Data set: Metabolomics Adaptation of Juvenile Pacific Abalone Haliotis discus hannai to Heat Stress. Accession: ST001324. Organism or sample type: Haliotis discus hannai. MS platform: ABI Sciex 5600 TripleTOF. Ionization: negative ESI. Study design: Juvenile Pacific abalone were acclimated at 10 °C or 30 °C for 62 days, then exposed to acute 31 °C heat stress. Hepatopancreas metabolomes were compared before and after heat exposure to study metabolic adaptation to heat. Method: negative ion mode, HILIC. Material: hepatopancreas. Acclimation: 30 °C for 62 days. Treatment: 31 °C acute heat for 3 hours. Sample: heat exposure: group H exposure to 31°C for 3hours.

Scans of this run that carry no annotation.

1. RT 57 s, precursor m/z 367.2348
mz:78.919 h:31 / mz:79.956 h:17 / mz:80.966 h:34 / mz:94.982 h:100 / mz:122.975 h:7 / mz:194.014 h:7 / mz:222.820 h:7 / mz:229.226 h:7 / mz:349.211 h:28

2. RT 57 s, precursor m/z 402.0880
mz:78.917 h:100 / mz:80.917 h:42 / mz:94.979 h:5 / mz:119.975 h:5 / mz:122.975 h:9 / mz:158.846 h:5 / mz:160.843 h:7 / mz:162.840 h:5 / mz:177.053 h:5 / mz:182.829 h:5 / mz:184.822 h:20 / mz:185.011 h:5 / mz:194.010 h:28 / mz:203.905 h:5 / mz:204.035 h:5 / mz:205.900 h:11 / mz:207.898 h:7 / mz:301.888 h:5 / mz:320.149 h:5 / mz:329.997 h:5 / mz:367.216 h:11 / mz:375.127 h:9

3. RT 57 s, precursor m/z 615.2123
mz:78.918 h:7 / mz:80.917 h:100

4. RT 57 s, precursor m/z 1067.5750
mz:80.918 h:9 / mz:489.257 h:5 / mz:533.252 h:100 / mz:534.268 h:5

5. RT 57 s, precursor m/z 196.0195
mz:41.998 h:9 / mz:78.918 h:4 / mz:79.962 h:12 / mz:80.967 h:4 / mz:81.954 h:79 / mz:82.961 h:39 / mz:86.026 h:27 / mz:93.973 h:3 / mz:95.970 h:4 / mz:98.956 h:3 / mz:100.039 h:3 / mz:106.980 h:3 / mz:108.975 h:28 / mz:123.987 h:10 / mz:125.006 h:3 / mz:126.005 h:100

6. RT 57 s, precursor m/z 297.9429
mz:78.923 h:4 / mz:79.956 h:3 / mz:80.962 h:11 / mz:86.022 h:4 / mz:106.980 h:4 / mz:124.004 h:13 / mz:126.001 h:3 / mz:194.012 h:100 / mz:196.010 h:4

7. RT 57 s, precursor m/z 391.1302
mz:78.918 h:100 / mz:80.918 h:6 / mz:119.974 h:3 / mz:124.006 h:6 / mz:163.043 h:3 / mz:194.012 h:23 / mz:195.020 h:3 / mz:196.006 h:22 / mz:255.233 h:4

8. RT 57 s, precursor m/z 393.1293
mz:78.921 h:14 / mz:80.917 h:100 / mz:194.012 h:6 / mz:196.008 h:4 / mz:198.012 h:3 / mz:205.010 h:6 / mz:229.015 h:3 / mz:255.228 h:3 / mz:285.007 h:3

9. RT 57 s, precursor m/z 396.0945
mz:61.992 h:5 / mz:78.919 h:100 / mz:79.950 h:6 / mz:80.917 h:23 / mz:91.053 h:5 / mz:94.978 h:5 / mz:119.980 h:5 / mz:124.008 h:17 / mz:136.009 h:5 / mz:149.985 h:5 / mz:160.039 h:5 / mz:171.074 h:5 / mz:174.106 h:5 / mz:177.029 h:5 / mz:178.849 h:5 / mz:185.021 h:5 / mz:194.018 h:12 / mz:195.000 h:5 / mz:196.020 h:5 / mz:228.201 h:6 / mz:292.056 h:6 / mz:378.231 h:6

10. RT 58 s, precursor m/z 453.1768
mz:78.919 h:31 / mz:80.917 h:100 / mz:119.981 h:38 / mz:122.064 h:7 / mz:122.975 h:8 / mz:129.036 h:8 / mz:165.016 h:7 / mz:175.999 h:7 / mz:178.016 h:7 / mz:186.120 h:7 / mz:194.007 h:31 / mz:197.092 h:7 / mz:200.066 h:7 / mz:215.079 h:7 / mz:221.076 h:7 / mz:226.889 h:7 / mz:232.047 h:7 / mz:246.012 h:8 / mz:258.042 h:8 / mz:265.063 h:8 / mz:333.083 h:8 / mz:427.089 h:8

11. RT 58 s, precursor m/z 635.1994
mz:78.918 h:100 / mz:80.918 h:31 / mz:119.977 h:13 / mz:120.882 h:13 / mz:122.972 h:13 / mz:123.982 h:13 / mz:148.057 h:13 / mz:179.849 h:13 / mz:182.827 h:13 / mz:194.018 h:31 / mz:196.790 h:13 / mz:228.879 h:13 / mz:230.048 h:13 / mz:242.008 h:13 / mz:258.040 h:13 / mz:440.152 h:15 / mz:476.071 h:15 / mz:489.266 h:15 / mz:533.242 h:31 / mz:555.236 h:31 / mz:559.180 h:15 / mz:617.341 h:15

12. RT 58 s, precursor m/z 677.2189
mz:78.918 h:28 / mz:79.958 h:12 / mz:80.914 h:100 / mz:94.981 h:12 / mz:122.971 h:28 / mz:129.053 h:12 / mz:153.999 h:12 / mz:194.016 h:28 / mz:196.024 h:12 / mz:204.025 h:12 / mz:212.011 h:12 / mz:224.887 h:12 / mz:237.861 h:12 / mz:296.124 h:14 / mz:313.956 h:28 / mz:460.040 h:14 / mz:533.258 h:14 / mz:535.256 h:14 / mz:553.218 h:14 / mz:580.237 h:14 / mz:597.252 h:14 / mz:635.163 h:14
